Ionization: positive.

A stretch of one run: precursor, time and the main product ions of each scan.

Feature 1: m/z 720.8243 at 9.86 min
mz & intensity \\
186.1263 & 126 \\
209.0807 & 161 \\
224.1594 & 138 \\
253.0949 & 126 \\
267.1810 & 229 \\
287.1374 & 149 \\
302.7083 & 126 \\
303.8166 & 132 \\
310.9807 & 184 \\
320.8826 & 224 \\
342.7194 & 172 \\
349.1651 & 132 \\
369.2393 & 161 \\
377.2698 & 132 \\
387.2790 & 126 \\
437.0984 & 212 \\
447.2945 & 138 \\
467.3113 & 155 \\
505.3398 & 189 \\
515.2367 & 121 \\
522.6581 & 172 \\
540.0256 & 172 \\
551.2778 & 132 \\
594.3431 & 149 \\
651.4261 & 132 \\
687.4898 & 172 \\
713.8341 & 132 \\
717.5503 & 172 \\
718.0204 & 132 \\
718.1262 & 121 \\
718.2069 & 121 \\
718.5156 & 316 \\
719.1901 & 126 \\
720.8196 & 999 \\

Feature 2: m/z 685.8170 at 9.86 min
mz & intensity \\
99.0782 & 816 \\
107.9621 & 533 \\
118.1001 & 450 \\
177.1172 & 566 \\
217.1035 & 700 \\
306.2105 & 450 \\
313.0289 & 416 \\
318.1757 & 433 \\
345.2296 & 516 \\
363.9131 & 450 \\
410.2874 & 483 \\
429.2813 & 416 \\
457.1879 & 483 \\
467.3194 & 566 \\
508.3340 & 466 \\
535.2477 & 466 \\
545.8510 & 533 \\
563.3727 & 683 \\
583.3820 & 433 \\
638.1626 & 516 \\
650.9303 & 433 \\
682.4707 & 433 \\
683.3558 & 766 \\
683.4747 & 882 \\
683.6559 & 466 \\
685.8187 & 999 \\

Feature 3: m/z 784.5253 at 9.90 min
mz & intensity \\
101.0703 & 58 \\
157.1000 & 62 \\
157.1213 & 117 \\
224.1689 & 80 \\
305.8719 & 72 \\
315.8748 & 56 \\
334.2269 & 89 \\
426.1864 & 56 \\
435.9541 & 64 \\
467.3121 & 60 \\
474.1008 & 68 \\
649.9370 & 60 \\
719.4891 & 72 \\
762.8680 & 58 \\
763.6055 & 84 \\
779.3566 & 64 \\
779.7903 & 72 \\
781.5919 & 82 \\
781.8745 & 101 \\
782.0440 & 122 \\
782.1870 & 78 \\
782.2906 & 126 \\
782.5448 & 231 \\
782.7316 & 82 \\
782.7866 & 268 \\
782.8848 & 169 \\
784.5340 & 999 \\

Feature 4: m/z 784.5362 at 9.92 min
mz & intensity \\
124.0313 & 82 \\
132.0938 & 87 \\
173.0793 & 162 \\
197.0692 & 87 \\
241.0669 & 101 \\
283.6972 & 140 \\
300.9445 & 85 \\
311.2926 & 117 \\
345.2282 & 111 \\
356.9423 & 111 \\
447.0155 & 85 \\
457.1916 & 82 \\
563.7286 & 90 \\
611.3984 & 85 \\
642.9164 & 87 \\
656.9993 & 101 \\
714.0237 & 87 \\
721.1354 & 117 \\
735.4998 & 95 \\
777.5706 & 85 \\
778.1006 & 85 \\
781.2908 & 95 \\
781.5379 & 175 \\
781.8536 & 82 \\
782.0402 & 246 \\
782.2866 & 368 \\
782.4482 & 199 \\
782.5464 & 329 \\
782.8026 & 135 \\
782.8837 & 109 \\
784.5408 & 999 \\

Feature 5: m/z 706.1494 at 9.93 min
mz & intensity \\
101.0717 & 156 \\
161.1101 & 84 \\
171.0933 & 75 \\
175.1395 & 87 \\
195.8102 & 107 \\
206.1462 & 98 \\
215.1490 & 69 \\
216.9288 & 116 \\
221.0004 & 101 \\
243.1633 & 69 \\
244.1690 & 171 \\
273.1808 & 75 \\
293.0110 & 69 \\
308.2935 & 90 \\
313.1586 & 72 \\
329.1843 & 101 \\
370.2443 & 90 \\
389.2542 & 96 \\
390.6681 & 78 \\
429.7892 & 122 \\
469.2102 & 93 \\
487.8296 & 101 \\
540.2692 & 87 \\
591.3130 & 69 \\
622.3138 & 72 \\
622.4113 & 101 \\
661.4388 & 101 \\
663.6864 & 122 \\
669.2361 & 84 \\
685.7091 & 96 \\
687.1299 & 87 \\
689.0674 & 69 \\
703.4973 & 110 \\
704.4745 & 191 \\
706.1456 & 999 \\

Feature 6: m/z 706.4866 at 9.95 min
mz & intensity \\
87.0411 & 81 \\
99.0802 & 52 \\
117.0866 & 68 \\
130.0970 & 62 \\
132.9735 & 56 \\
133.0756 & 54 \\
137.0563 & 56 \\
175.1331 & 56 \\
179.1112 & 50 \\
181.0848 & 54 \\
222.1198 & 56 \\
247.8313 & 58 \\
279.2851 & 77 \\
291.8585 & 66 \\
299.2076 & 66 \\
309.1342 & 72 \\
313.2248 & 62 \\
367.1129 & 81 \\
371.2624 & 64 \\
379.1649 & 68 \\
475.3727 & 72 \\
479.2955 & 58 \\
487.3044 & 64 \\
495.3493 & 64 \\
583.4111 & 54 \\
609.7421 & 74 \\
644.0911 & 89 \\
644.2739 & 60 \\
649.9078 & 56 \\
667.4500 & 58 \\
671.0256 & 64 \\
690.4679 & 52 \\
703.9008 & 60 \\
704.1634 & 62 \\
706.4863 & 999 \\

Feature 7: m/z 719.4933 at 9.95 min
mz & intensity \\
137.0616 & 666 \\
156.0947 & 594 \\
175.1295 & 808 \\
181.0790 & 737 \\
200.1033 & 737 \\
270.9785 & 618 \\
281.8731 & 785 \\
305.8605 & 904 \\
311.2946 & 618 \\
316.0331 & 714 \\
337.9228 & 547 \\
351.0329 & 642 \\
384.8167 & 571 \\
403.7619 & 737 \\
438.2812 & 547 \\
439.1972 & 594 \\
461.2351 & 832 \\
465.2541 & 785 \\
478.1590 & 594 \\
482.7182 & 666 \\
499.6593 & 785 \\
505.3823 & 690 \\
524.8610 & 714 \\
580.8868 & 761 \\
583.4131 & 714 \\
626.0127 & 618 \\
659.5929 & 785 \\
717.0606 & 904 \\
717.4974 & 714 \\
717.7510 & 547 \\
717.8588 & 999 \\

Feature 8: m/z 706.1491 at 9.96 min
mz & intensity \\
97.0652 & 52 \\
99.0793 & 91 \\
117.0931 & 66 \\
196.1428 & 72 \\
215.1443 & 91 \\
224.1749 & 86 \\
227.8099 & 66 \\
231.1080 & 52 \\
241.1557 & 60 \\
247.8301 & 64 \\
252.8544 & 68 \\
264.1742 & 74 \\
306.2062 & 74 \\
310.8792 & 52 \\
391.2613 & 70 \\
409.2465 & 72 \\
438.2981 & 74 \\
458.8221 & 64 \\
467.8171 & 60 \\
537.9400 & 62 \\
620.3882 & 52 \\
662.0170 & 58 \\
669.3172 & 82 \\
688.9866 & 58 \\
702.7352 & 66 \\
703.3536 & 58 \\
703.4556 & 101 \\
703.5068 & 124 \\
704.4910 & 115 \\
706.1472 & 999 \\

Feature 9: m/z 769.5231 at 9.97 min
mz & intensity \\
101.0923 & 186 \\
117.0853 & 153 \\
162.0523 & 116 \\
178.9982 & 112 \\
195.0007 & 121 \\
233.0647 & 130 \\
233.1782 & 186 \\
245.1450 & 139 \\
289.1103 & 130 \\
292.1957 & 139 \\
344.9040 & 167 \\
361.2750 & 177 \\
365.2274 & 158 \\
394.4789 & 381 \\
447.3059 & 139 \\
457.7432 & 153 \\
483.2791 & 209 \\
524.3502 & 125 \\
542.3159 & 125 \\
553.3603 & 144 \\
554.8644 & 204 \\
563.3961 & 163 \\
565.0958 & 135 \\
591.9030 & 116 \\
606.7781 & 112 \\
689.1470 & 209 \\
706.1854 & 167 \\
711.3573 & 125 \\
741.0986 & 153 \\
745.4542 & 125 \\
765.5505 & 158 \\
766.5578 & 130 \\
767.0192 & 237 \\
767.5386 & 116 \\
767.5981 & 251 \\
769.5211 & 999 \\

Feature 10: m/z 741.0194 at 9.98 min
mz & intensity \\
95.0922 & 125 \\
99.0781 & 91 \\
103.0739 & 99 \\
141.0940 & 106 \\
179.0732 & 95 \\
313.9862 & 84 \\
348.2229 & 99 \\
358.9084 & 171 \\
383.9474 & 80 \\
434.2792 & 84 \\
533.2688 & 129 \\
657.5891 & 118 \\
659.4441 & 84 \\
670.3322 & 87 \\
687.4720 & 258 \\
706.2466 & 99 \\
720.7644 & 137 \\
721.1229 & 84 \\
721.4870 & 99 \\
722.8314 & 118 \\
732.1886 & 84 \\
732.5426 & 87 \\
737.1569 & 266 \\
737.4205 & 95 \\
737.4748 & 125 \\
737.8152 & 99 \\
738.0136 & 122 \\
738.1674 & 133 \\
739.0344 & 103 \\
739.3840 & 84 \\
739.5176 & 106 \\
741.0203 & 999 \\

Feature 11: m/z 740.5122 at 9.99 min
mz & intensity \\
135.0459 & 107 \\
177.0921 & 110 \\
190.9033 & 94 \\
200.0355 & 84 \\
260.9340 & 71 \\
348.7042 & 101 \\
365.1682 & 107 \\
375.2004 & 71 \\
396.9864 & 84 \\
421.2424 & 75 \\
431.3472 & 101 \\
479.3119 & 136 \\
497.3324 & 78 \\
503.3587 & 107 \\
570.9255 & 75 \\
572.3070 & 71 \\
572.3624 & 75 \\
573.2167 & 71 \\
575.3056 & 78 \\
600.9184 & 78 \\
627.4241 & 104 \\
645.6174 & 84 \\
654.5009 & 88 \\
663.4573 & 78 \\
680.4174 & 91 \\
681.7862 & 110 \\
684.1458 & 81 \\
696.9708 & 71 \\
720.8114 & 227 \\
721.1528 & 123 \\
737.4813 & 88 \\
737.6235 & 88 \\
737.8576 & 152 \\
738.5301 & 211 \\
738.7521 & 182 \\
740.5107 & 999 \\

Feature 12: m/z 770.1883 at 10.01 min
mz & intensity \\
159.1312 & 152 \\
213.0762 & 141 \\
251.1268 & 130 \\
271.1565 & 163 \\
311.2877 & 190 \\
316.2178 & 206 \\
317.1758 & 201 \\
429.8443 & 152 \\
432.9903 & 141 \\
446.7751 & 190 \\
485.2820 & 147 \\
531.1321 & 152 \\
543.1943 & 130 \\
569.3178 & 136 \\
643.4351 & 147 \\
652.4650 & 130 \\
663.4529 & 130 \\
681.0169 & 179 \\
706.1588 & 190 \\
709.4446 & 119 \\
709.7186 & 125 \\
713.3704 & 152 \\
729.0062 & 119 \\
766.5387 & 179 \\
767.6191 & 141 \\
767.7700 & 147 \\
767.8759 & 282 \\
768.2012 & 206 \\
768.2750 & 261 \\
768.5150 & 163 \\
770.1867 & 999 \\

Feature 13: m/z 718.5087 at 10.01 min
mz & intensity \\
123.1160 & 233 \\
125.1319 & 144 \\
207.1028 & 120 \\
215.1467 & 104 \\
217.1003 & 156 \\
220.0533 & 116 \\
243.1555 & 112 \\
247.8356 & 160 \\
255.1581 & 120 \\
279.2863 & 148 \\
350.9089 & 160 \\
371.7461 & 104 \\
383.1382 & 160 \\
390.6612 & 148 \\
417.2965 & 128 \\
505.0164 & 112 \\
535.4771 & 104 \\
607.4030 & 144 \\
634.4140 & 112 \\
663.4528 & 221 \\
674.9628 & 128 \\
700.1516 & 120 \\
713.4971 & 197 \\
715.4833 & 152 \\
715.8039 & 160 \\
716.0328 & 148 \\
718.4998 & 999 \\

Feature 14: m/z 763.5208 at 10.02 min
mz & intensity \\
87.0740 & 64 \\
96.0667 & 73 \\
101.0705 & 999 \\
102.0746 & 82 \\
137.1060 & 108 \\
171.1400 & 73 \\
253.1014 & 70 \\
253.1364 & 76 \\
257.9277 & 67 \\
279.8604 & 82 \\
312.1537 & 64 \\
315.8672 & 93 \\
322.1992 & 73 \\
339.9020 & 73 \\
359.7288 & 105 \\
360.0378 & 64 \\
399.1931 & 90 \\
422.4836 & 134 \\
438.2840 & 70 \\
476.2352 & 76 \\
476.3090 & 67 \\
489.8159 & 87 \\
521.3365 & 84 \\
555.2288 & 76 \\
627.4202 & 93 \\
640.4233 & 79 \\
667.4371 & 87 \\
685.4611 & 93 \\
702.0312 & 96 \\
706.1419 & 137 \\
706.8143 & 146 \\
740.1699 & 70 \\
740.9960 & 79 \\
759.8645 & 84 \\
760.0979 & 76 \\
760.1783 & 73 \\

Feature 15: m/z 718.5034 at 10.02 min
mz & intensity \\
123.0364 & 149 \\
257.1358 & 107 \\
305.8736 & 121 \\
324.8850 & 131 \\
344.8951 & 145 \\
373.2571 & 224 \\
403.1034 & 121 \\
409.2657 & 126 \\
416.9520 & 145 \\
434.9540 & 107 \\
435.2864 & 145 \\
448.9566 & 121 \\
495.2684 & 261 \\
518.3497 & 112 \\
551.3345 & 131 \\
551.3763 & 117 \\
607.3834 & 131 \\
622.4500 & 154 \\
659.2939 & 107 \\
661.4337 & 107 \\
663.4510 & 177 \\
685.1885 & 201 \\
715.3260 & 126 \\
715.4846 & 107 \\
715.8130 & 121 \\
716.0157 & 182 \\
716.4253 & 173 \\
716.6152 & 126 \\
716.9794 & 107 \\
718.5060 & 999 \\

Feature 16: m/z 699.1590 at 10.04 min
mz & intensity \\
147.0769 & 72 \\
175.1349 & 96 \\
206.1346 & 72 \\
211.0915 & 96 \\
215.1465 & 75 \\
221.0731 & 69 \\
240.8212 & 87 \\
245.1390 & 90 \\
255.1579 & 102 \\
313.2349 & 93 \\
314.8849 & 72 \\
321.1990 & 66 \\
328.1429 & 96 \\
342.2254 & 69 \\
351.2235 & 81 \\
360.2484 & 66 \\
380.7537 & 78 \\
408.7553 & 66 \\
438.3218 & 69 \\
447.2150 & 75 \\
467.3147 & 114 \\
496.3245 & 177 \\
603.3955 & 99 \\
603.8995 & 72 \\
691.0544 & 69 \\
695.2335 & 93 \\
695.8095 & 78 \\
696.1406 & 75 \\
696.3990 & 96 \\
696.4899 & 999 \\
696.8089 & 231 \\
696.9139 & 93 \\
696.9896 & 717 \\
697.3964 & 102 \\
697.4987 & 348 \\
697.6043 & 180 \\

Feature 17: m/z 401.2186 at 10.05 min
mz & intensity \\
111.0782 & 61 \\
117.9608 & 209 \\
119.9566 & 84 \\
136.1213 & 75 \\
149.9819 & 84 \\
159.9715 & 145 \\
173.0769 & 96 \\
179.0673 & 61 \\
202.9927 & 96 \\
217.0645 & 70 \\
239.9876 & 70 \\
241.9726 & 73 \\
253.1019 & 64 \\
255.0922 & 99 \\
264.0424 & 136 \\
265.1026 & 64 \\
267.1526 & 70 \\
278.0834 & 139 \\
279.0789 & 70 \\
309.8374 & 64 \\
315.1309 & 70 \\
326.1527 & 183 \\
330.9348 & 78 \\
345.1642 & 67 \\
353.1782 & 105 \\
353.6788 & 314 \\
354.0377 & 84 \\
354.1861 & 157 \\
355.2015 & 73 \\
360.1854 & 67 \\
377.9998 & 73 \\
386.4660 & 67 \\
389.7057 & 99 \\
397.1718 & 90 \\
399.2087 & 90 \\
399.3130 & 999 \\

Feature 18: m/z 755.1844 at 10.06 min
mz & intensity \\
182.8950 & 86 \\
209.0042 & 70 \\
217.1108 & 93 \\
247.8376 & 83 \\
267.0207 & 64 \\
293.3520 & 86 \\
343.4160 & 118 \\
353.1354 & 86 \\
362.2565 & 77 \\
389.2404 & 77 \\
467.3229 & 73 \\
477.2875 & 93 \\
489.2902 & 147 \\
503.3135 & 128 \\
511.3994 & 70 \\
554.1476 & 83 \\
576.3630 & 70 \\
602.4140 & 80 \\
646.2706 & 70 \\
648.2941 & 73 \\
685.4377 & 252 \\
687.4311 & 67 \\
691.9040 & 115 \\
701.3482 & 83 \\
706.4740 & 80 \\
712.6160 & 112 \\
715.4840 & 86 \\
718.4929 & 67 \\
721.3671 & 140 \\
750.6094 & 73 \\
751.5089 & 166 \\
751.5564 & 118 \\
753.0635 & 131 \\
753.4254 & 73 \\
753.5093 & 80 \\
755.1866 & 999 \\

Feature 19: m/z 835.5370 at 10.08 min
mz & intensity \\
173.0794 & 999 \\
174.0553 & 38 \\
174.0820 & 75 \\
211.0971 & 44 \\
223.1287 & 32 \\
278.9348 & 32 \\
283.2704 & 31 \\
301.1588 & 29 \\
323.1346 & 53 \\
349.1676 & 29 \\
371.1884 & 33 \\
381.0641 & 37 \\
396.9320 & 40 \\
407.3021 & 29 \\
473.3078 & 39 \\
487.3232 & 30 \\
496.8610 & 30 \\
501.9224 & 36 \\
502.8586 & 29 \\
535.3225 & 40 \\
571.7171 & 39 \\
591.3761 & 33 \\
612.4123 & 33 \\
630.4197 & 31 \\
670.4025 & 27 \\
685.4470 & 49 \\
789.8159 & 30 \\
795.5388 & 29 \\
797.0323 & 30 \\
798.0778 & 33 \\
832.8964 & 95 \\
833.2277 & 133 \\
833.2887 & 32 \\
833.5681 & 121 \\
833.9167 & 78 \\
835.5325 & 30 \\

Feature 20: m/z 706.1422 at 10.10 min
mz & intensity \\
157.1076 & 46 \\
187.0551 & 46 \\
192.9634 & 36 \\
222.9801 & 47 \\
267.1808 & 41 \\
286.8529 & 47 \\
298.1343 & 39 \\
325.2182 & 41 \\
325.8927 & 61 \\
341.2694 & 38 \\
342.0126 & 43 \\
409.2735 & 39 \\
445.3051 & 41 \\
467.8158 & 47 \\
495.2685 & 38 \\
524.3409 & 36 \\
539.1910 & 36 \\
544.7731 & 41 \\
545.3758 & 46 \\
554.3756 & 39 \\
583.3881 & 43 \\
627.6799 & 38 \\
654.4206 & 44 \\
664.4643 & 38 \\
677.5741 & 53 \\
680.4630 & 58 \\
685.0450 & 46 \\
692.2645 & 56 \\
703.5016 & 36 \\
703.9814 & 53 \\
704.2309 & 62 \\
706.1460 & 999 \\

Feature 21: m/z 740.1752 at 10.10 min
mz & intensity \\
87.0437 & 999 \\
117.0852 & 521 \\
165.1134 & 500 \\
192.1702 & 782 \\
199.1320 & 586 \\
217.1049 & 500 \\
223.8099 & 955 \\
224.1673 & 738 \\
265.1390 & 500 \\
292.9317 & 478 \\
297.1740 & 716 \\
317.9016 & 673 \\
318.9103 & 456 \\
332.1926 & 586 \\
391.2007 & 478 \\
401.2503 & 456 \\
402.2541 & 586 \\
419.2613 & 716 \\
431.2809 & 608 \\
444.2411 & 521 \\
467.3166 & 543 \\
528.7444 & 521 \\
576.3680 & 565 \\
592.3748 & 608 \\
604.4034 & 478 \\
629.4301 & 565 \\
654.5366 & 456 \\
657.9498 & 738 \\
659.3215 & 478 \\
685.4283 & 890 \\
686.4419 & 456 \\
719.4880 & 521 \\
736.4904 & 521 \\
737.4328 & 500 \\
737.8365 & 630 \\
738.1591 & 543 \\

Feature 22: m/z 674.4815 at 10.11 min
mz & intensity \\
114.1075 & 76 \\
177.0810 & 95 \\
190.0970 & 67 \\
198.9985 & 83 \\
232.0655 & 76 \\
236.2398 & 67 \\
242.8486 & 60 \\
281.1284 & 92 \\
311.2934 & 89 \\
333.1917 & 99 \\
343.2447 & 130 \\
363.1350 & 70 \\
369.2872 & 70 \\
371.1586 & 67 \\
381.7402 & 64 \\
395.2368 & 83 \\
432.2684 & 102 \\
437.2797 & 95 \\
459.0090 & 76 \\
469.0016 & 70 \\
487.3242 & 67 \\
509.1923 & 80 \\
573.0842 & 111 \\
601.2239 & 80 \\
603.5475 & 67 \\
631.1776 & 99 \\
655.9359 & 67 \\
670.7153 & 64 \\
671.2709 & 92 \\
671.4657 & 89 \\
672.1186 & 67 \\
672.1574 & 76 \\
672.4298 & 76 \\
672.4648 & 70 \\
672.5081 & 127 \\
674.4758 & 999 \\

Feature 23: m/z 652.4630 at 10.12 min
mz & intensity \\
113.0568 & 77 \\
123.0391 & 110 \\
156.8831 & 70 \\
160.9781 & 64 \\
169.0609 & 77 \\
189.0135 & 70 \\
190.9099 & 86 \\
211.0912 & 64 \\
229.0106 & 86 \\
251.1274 & 80 \\
264.2807 & 61 \\
282.2818 & 95 \\
295.2942 & 64 \\
297.1331 & 61 \\
306.1359 & 101 \\
327.1042 & 104 \\
337.1035 & 159 \\
349.1700 & 64 \\
351.2113 & 61 \\
413.1624 & 116 \\
424.1685 & 77 \\
425.1997 & 116 \\
439.3015 & 77 \\
468.9421 & 67 \\
480.9705 & 74 \\
496.8208 & 74 \\
565.0945 & 70 \\
565.7177 & 92 \\
591.3242 & 67 \\
594.1943 & 135 \\
638.1446 & 98 \\
649.4485 & 211 \\
649.9872 & 77 \\
650.4261 & 83 \\
650.4919 & 74 \\
652.4569 & 999 \\

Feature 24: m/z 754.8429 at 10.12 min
mz & intensity \\
166.1304 & 108 \\
171.1016 & 71 \\
175.1512 & 75 \\
197.0663 & 85 \\
237.1164 & 81 \\
261.1322 & 98 \\
275.0843 & 78 \\
288.9775 & 95 \\
304.3030 & 105 \\
315.8773 & 71 \\
335.2181 & 112 \\
344.8973 & 105 \\
351.2199 & 71 \\
395.1765 & 119 \\
417.2734 & 95 \\
419.2699 & 75 \\
453.2829 & 112 \\
453.3451 & 91 \\
454.7968 & 98 \\
467.3100 & 166 \\
482.3189 & 75 \\
535.3527 & 152 \\
566.0352 & 71 \\
588.9113 & 78 \\
701.1413 & 88 \\
706.5055 & 91 \\
709.4859 & 71 \\
741.1817 & 115 \\
751.5251 & 135 \\
751.5798 & 75 \\
752.1996 & 95 \\
752.5261 & 129 \\
754.8436 & 999 \\

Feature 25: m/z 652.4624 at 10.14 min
mz & intensity \\
193.0898 & 60 \\
193.9754 & 60 \\
234.0580 & 74 \\
249.1408 & 55 \\
264.2594 & 72 \\
282.2844 & 48 \\
291.1189 & 55 \\
305.0999 & 50 \\
311.2787 & 69 \\
311.2982 & 72 \\
315.0865 & 55 \\
333.0994 & 53 \\
351.2144 & 53 \\
369.1535 & 53 \\
384.2714 & 55 \\
385.1825 & 55 \\
418.3511 & 74 \\
426.0129 & 50 \\
437.2556 & 53 \\
452.0135 & 55 \\
453.7901 & 86 \\
458.3036 & 62 \\
473.2412 & 50 \\
480.9709 & 50 \\
502.1835 & 55 \\
510.1256 & 53 \\
585.8488 & 48 \\
606.4542 & 57 \\
607.5604 & 84 \\
643.9395 & 120 \\
649.4454 & 129 \\
649.6098 & 53 \\
650.4087 & 98 \\
650.4946 & 79 \\
652.4658 & 999 \\

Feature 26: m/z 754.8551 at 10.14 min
mz & intensity \\
178.9040 & 61 \\
178.9925 & 69 \\
218.9164 & 69 \\
235.1634 & 56 \\
254.9175 & 66 \\
295.1096 & 54 \\
309.1667 & 71 \\
311.1925 & 61 \\
325.2343 & 64 \\
332.2522 & 64 \\
336.0725 & 71 \\
361.2601 & 71 \\
364.2745 & 91 \\
383.2044 & 54 \\
418.8107 & 54 \\
448.2356 & 59 \\
518.9769 & 91 \\
550.3524 & 69 \\
566.4030 & 78 \\
571.0634 & 81 \\
576.3826 & 61 \\
706.8223 & 103 \\
707.8544 & 83 \\
718.4962 & 56 \\
723.1603 & 73 \\
730.4745 & 59 \\
735.4911 & 56 \\
751.5145 & 96 \\
751.5605 & 61 \\
753.2064 & 88 \\
753.2716 & 69 \\
753.3502 & 66 \\
754.8481 & 999 \\

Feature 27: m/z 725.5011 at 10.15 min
mz & intensity \\
87.0427 & 51 \\
115.9733 & 51 \\
117.0838 & 69 \\
163.0229 & 46 \\
181.1364 & 47 \\
186.1309 & 70 \\
218.0880 & 44 \\
235.1591 & 59 \\
261.1377 & 54 \\
363.9081 & 57 \\
367.1692 & 124 \\
380.8936 & 47 \\
383.2763 & 56 \\
405.2906 & 44 \\
455.3032 & 42 \\
466.8037 & 47 \\
476.8019 & 42 \\
509.5675 & 42 \\
555.0074 & 42 \\
593.1732 & 46 \\
630.3290 & 42 \\
663.4416 & 74 \\
667.7496 & 57 \\
685.3633 & 46 \\
685.4383 & 999 \\
686.4367 & 417 \\
687.4373 & 157 \\
706.1143 & 88 \\
709.8295 & 44 \\
721.4672 & 49 \\
722.7162 & 47 \\
723.0903 & 42 \\
723.2780 & 87 \\
723.4717 & 70 \\
723.5062 & 82 \\
725.5020 & 358 \\

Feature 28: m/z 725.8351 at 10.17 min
mz & intensity \\
80.9467 & 66 \\
123.0473 & 72 \\
162.1163 & 69 \\
175.1324 & 95 \\
179.0016 & 69 \\
186.1274 & 69 \\
215.1574 & 81 \\
271.0110 & 83 \\
307.1101 & 75 \\
310.3112 & 72 \\
329.2093 & 92 \\
366.2327 & 72 \\
371.2737 & 66 \\
407.1994 & 66 \\
408.2693 & 81 \\
409.2556 & 81 \\
463.1498 & 118 \\
473.9751 & 104 \\
504.3037 & 92 \\
509.9030 & 75 \\
532.8385 & 81 \\
551.3224 & 107 \\
615.3939 & 78 \\
685.2764 & 86 \\
685.4315 & 999 \\
686.4324 & 207 \\
687.4442 & 132 \\
719.7363 & 118 \\
722.1440 & 83 \\
723.0760 & 78 \\
723.4408 & 124 \\
723.4807 & 101 \\
723.5390 & 101 \\
723.8748 & 69 \\
724.1844 & 86 \\
724.2352 & 72 \\

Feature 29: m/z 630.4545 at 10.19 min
mz & intensity \\
90.9766 & 136 \\
117.0930 & 65 \\
137.0588 & 75 \\
138.1027 & 65 \\
161.0146 & 95 \\
181.0550 & 85 \\
186.9847 & 68 \\
218.9181 & 99 \\
235.1385 & 102 \\
244.9823 & 61 \\
267.1157 & 109 \\
282.2703 & 85 \\
300.1237 & 82 \\
323.1505 & 75 \\
337.1110 & 65 \\
340.9130 & 68 \\
368.1808 & 61 \\
407.2676 & 71 \\
424.9469 & 71 \\
458.8000 & 105 \\
465.2321 & 71 \\
473.3157 & 88 \\
480.3132 & 92 \\
519.2316 & 105 \\
545.0593 & 82 \\
565.0187 & 82 \\
573.0181 & 112 \\
573.2891 & 75 \\
583.2083 & 71 \\
605.0129 & 129 \\
609.3331 & 95 \\
612.9285 & 92 \\
627.3350 & 102 \\
628.3826 & 68 \\
628.4736 & 71 \\
630.4487 & 999 \\

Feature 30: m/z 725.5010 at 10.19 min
mz & intensity \\
89.0590 & 62 \\
107.0915 & 83 \\
117.0946 & 78 \\
212.0986 & 67 \\
248.1650 & 83 \\
328.7525 & 70 \\
344.8981 & 75 \\
427.2992 & 80 \\
451.2832 & 70 \\
453.0440 & 75 \\
564.3599 & 70 \\
567.1827 & 65 \\
664.4197 & 85 \\
665.3262 & 62 \\
684.2463 & 78 \\
685.4367 & 999 \\
686.4421 & 350 \\
698.4742 & 67 \\
698.6015 & 114 \\
706.1500 & 101 \\
714.7424 & 78 \\
722.8437 & 111 \\
723.2153 & 101 \\
723.3466 & 62 \\
723.3955 & 75 \\
723.4866 & 142 \\
723.8587 & 72 \\
725.5042 & 696 \\

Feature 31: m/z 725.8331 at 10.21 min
mz & intensity \\
134.0338 & 56 \\
215.1468 & 72 \\
217.1006 & 108 \\
222.9475 & 59 \\
230.9938 & 99 \\
251.0955 & 61 \\
254.0738 & 65 \\
254.0963 & 61 \\
282.2759 & 72 \\
305.8719 & 83 \\
326.1688 & 61 \\
455.2558 & 61 \\
494.3474 & 97 \\
496.3322 & 59 \\
525.8620 & 95 \\
546.9119 & 68 \\
581.0588 & 77 \\
589.3838 & 79 \\
590.3746 & 65 \\
604.3492 & 65 \\
607.4035 & 90 \\
639.5541 & 65 \\
663.4525 & 81 \\
676.2286 & 56 \\
683.4936 & 68 \\
685.4354 & 571 \\
686.4393 & 255 \\
687.4288 & 99 \\
721.1716 & 99 \\
723.4966 & 68 \\
723.8339 & 83 \\
723.9081 & 90 \\
724.0527 & 86 \\
724.1118 & 90 \\
724.1738 & 151 \\
725.8309 & 999 \\

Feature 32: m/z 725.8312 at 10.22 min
mz & intensity \\
186.1243 & 61 \\
197.0734 & 53 \\
198.1297 & 57 \\
214.1376 & 55 \\
217.1028 & 80 \\
302.2190 & 71 \\
318.2336 & 75 \\
380.7468 & 53 \\
389.7699 & 69 \\
424.0380 & 51 \\
438.7848 & 57 \\
515.2573 & 57 \\
560.1730 & 49 \\
574.8980 & 55 \\
607.0367 & 51 \\
612.9269 & 57 \\
649.2451 & 65 \\
654.0028 & 51 \\
672.0426 & 55 \\
679.4697 & 51 \\
685.4334 & 618 \\
686.4412 & 177 \\
723.3960 & 55 \\
723.4990 & 135 \\
723.8427 & 51 \\
724.1130 & 69 \\
725.8307 & 999 \\

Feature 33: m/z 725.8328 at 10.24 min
mz & intensity \\
99.0799 & 44 \\
101.0913 & 45 \\
104.9907 & 50 \\
135.0139 & 65 \\
147.0021 & 43 \\
167.0220 & 45 \\
215.1462 & 41 \\
244.1763 & 40 \\
247.1554 & 40 \\
267.1784 & 67 \\
297.1333 & 41 \\
299.1466 & 44 \\
334.0492 & 54 \\
344.9183 & 55 \\
409.2560 & 48 \\
438.2721 & 41 \\
438.3011 & 45 \\
438.7905 & 65 \\
469.2145 & 54 \\
474.0094 & 44 \\
545.7938 & 41 \\
563.3817 & 41 \\
616.4589 & 45 \\
685.3772 & 41 \\
685.4326 & 414 \\
685.5127 & 51 \\
686.3887 & 43 \\
686.4317 & 100 \\
691.5620 & 48 \\
700.1371 & 45 \\
723.2896 & 47 \\
723.4082 & 41 \\
723.8439 & 87 \\
725.8297 & 999 \\

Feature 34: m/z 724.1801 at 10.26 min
mz & intensity \\
101.0711 & 186 \\
108.0822 & 134 \\
137.1227 & 108 \\
139.0717 & 99 \\
178.9572 & 130 \\
179.9738 & 130 \\
244.1670 & 112 \\
301.0341 & 117 \\
302.7290 & 147 \\
325.2259 & 143 \\
400.7655 & 143 \\
412.0957 & 104 \\
427.9934 & 104 \\
447.8258 & 108 \\
553.3557 & 117 \\
603.3380 & 108 \\
662.7420 & 151 \\
663.4355 & 277 \\
685.4352 & 999 \\
686.4389 & 216 \\
706.3494 & 130 \\
718.1054 & 143 \\
718.4885 & 134 \\
720.4926 & 104 \\
720.7348 & 112 \\
720.9149 & 164 \\
721.5014 & 169 \\
722.3005 & 169 \\
722.4777 & 121 \\
722.6105 & 112 \\

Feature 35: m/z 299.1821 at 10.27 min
mz & intensity \\
85.9944 & 45 \\
154.9726 & 43 \\
165.1275 & 34 \\
214.0226 & 34 \\
230.9875 & 36 \\
231.0141 & 49 \\
253.1365 & 53 \\
253.1709 & 40 \\
271.1924 & 53 \\
280.1515 & 49 \\
282.2837 & 55 \\
283.1649 & 51 \\
297.1970 & 40 \\
297.2338 & 107 \\
299.1815 & 999 \\

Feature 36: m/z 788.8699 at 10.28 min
mz & intensity \\
101.0953 & 84 \\
175.1367 & 103 \\
195.0784 & 103 \\
216.1653 & 100 \\
233.1710 & 103 \\
247.8347 & 112 \\
305.0535 & 84 \\
348.1542 & 84 \\
395.0204 & 91 \\
413.2888 & 94 \\
415.9457 & 100 \\
416.2756 & 100 \\
438.7827 & 94 \\
447.2888 & 103 \\
485.6604 & 97 \\
498.9382 & 84 \\
524.8690 & 106 \\
525.8501 & 119 \\
559.5440 & 87 \\
649.9303 & 106 \\
652.3271 & 94 \\
663.4733 & 100 \\
723.0499 & 100 \\
740.5122 & 103 \\
755.5186 & 103 \\
784.5149 & 91 \\
785.5750 & 181 \\
786.0573 & 100 \\
786.4186 & 103 \\
786.5825 & 134 \\
786.8969 & 81 \\
787.1801 & 156 \\
788.8669 & 999 \\

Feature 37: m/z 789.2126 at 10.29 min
mz & intensity \\
101.0955 & 105 \\
124.0870 & 218 \\
175.1336 & 114 \\
181.0860 & 79 \\
217.0828 & 96 \\
248.1660 & 93 \\
273.1956 & 137 \\
278.9279 & 119 \\
301.1134 & 87 \\
305.8757 & 96 \\
306.2100 & 99 \\
381.0193 & 93 \\
420.8929 & 90 \\
467.9735 & 96 \\
473.9939 & 93 \\
550.0428 & 99 \\
671.5150 & 82 \\
679.4450 & 108 \\
712.8271 & 84 \\
717.8375 & 79 \\
725.8253 & 87 \\
733.5113 & 108 \\
740.5047 & 82 \\
758.0298 & 79 \\
759.1961 & 99 \\
774.0018 & 99 \\
774.5080 & 79 \\
785.4688 & 111 \\
785.5460 & 90 \\
786.5555 & 117 \\
787.0318 & 87 \\
787.3759 & 90 \\
787.5516 & 146 \\
789.2072 & 999 \\

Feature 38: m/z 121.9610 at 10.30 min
mz & intensity \\
121.0769 & 166 \\
121.9646 & 999 \\
122.0921 & 51 \\

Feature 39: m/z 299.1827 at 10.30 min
mz & intensity \\
85.9933 & 61 \\
87.0440 & 97 \\
89.0608 & 122 \\
157.0475 & 61 \\
200.1206 & 122 \\
208.0413 & 94 \\
283.1657 & 64 \\
297.1329 & 82 \\
297.1748 & 76 \\
297.2162 & 61 \\
299.1831 & 999 \\

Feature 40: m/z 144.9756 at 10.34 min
mz & intensity \\
121.9651 & 999 \\
123.9639 & 76 \\
131.9619 & 380 \\
133.9559 & 26 \\
